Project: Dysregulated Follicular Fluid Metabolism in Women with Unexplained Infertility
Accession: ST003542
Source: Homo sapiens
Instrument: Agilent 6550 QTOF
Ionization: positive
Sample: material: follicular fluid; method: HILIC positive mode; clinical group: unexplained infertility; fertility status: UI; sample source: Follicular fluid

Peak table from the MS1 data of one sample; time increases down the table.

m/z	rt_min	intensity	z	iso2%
597.3713	5.60	6.0e3	-	-
354.2503	5.60	6.0e3	-	-
695.4524	5.60	5.9e3	-	-
283.2200	5.60	5.9e3	-	-
553.3707	5.60	5.8e3	-	-
711.4510	5.60	5.8e3	1	-
169.1421	5.60	5.7e3	-	-
131.1162	5.60	5.6e3	-	-
218.1957	5.60	5.6e3	-	-
524.3524	5.60	5.5e3	-	-
114.0904	5.60	5.5e3	-	-
624.4137	5.60	5.5e3	-	-
725.4648	5.60	5.5e3	-	-
326.2624	5.60	5.5e3	-	-
308.1613	5.60	5.4e3	-	-
233.2424	5.60	5.3e3	-	-
497.3151	5.60	5.3e3	-	-
425.2852	5.60	5.2e3	-	-
626.4285	5.60	5.2e3	-	-
638.4260	5.60	5.1e3	-	-
697.4681	5.60	4.9e3	-	-
385.2989	5.60	4.8e3	-	-
263.1032	5.60	4.8e3	-	-
666.4271	5.60	4.7e3	-	-
610.3992	5.60	4.6e3	-	-
190.2003	5.60	4.6e3	-	-
484.3064	5.60	4.6e3	-	-
480.3195	5.60	4.5e3	-	-
399.3147	5.60	4.4e3	-	-
369.3036	5.60	4.3e3	-	-
606.3901	5.60	4.2e3	-	-
453.3152	5.60	4.2e3	-	-
130.1327	5.60	4.1e3	-	-
691.4524	5.60	4.1e3	-	-
242.1949	5.60	4.1e3	-	-
357.3043	5.60	4.0e3	-	-
411.2734	5.60	3.9e3	-	-
768.5053	5.60	3.9e3	-	-
420.2704	5.60	3.7e3	-	-
679.4502	5.60	3.7e3	-	-
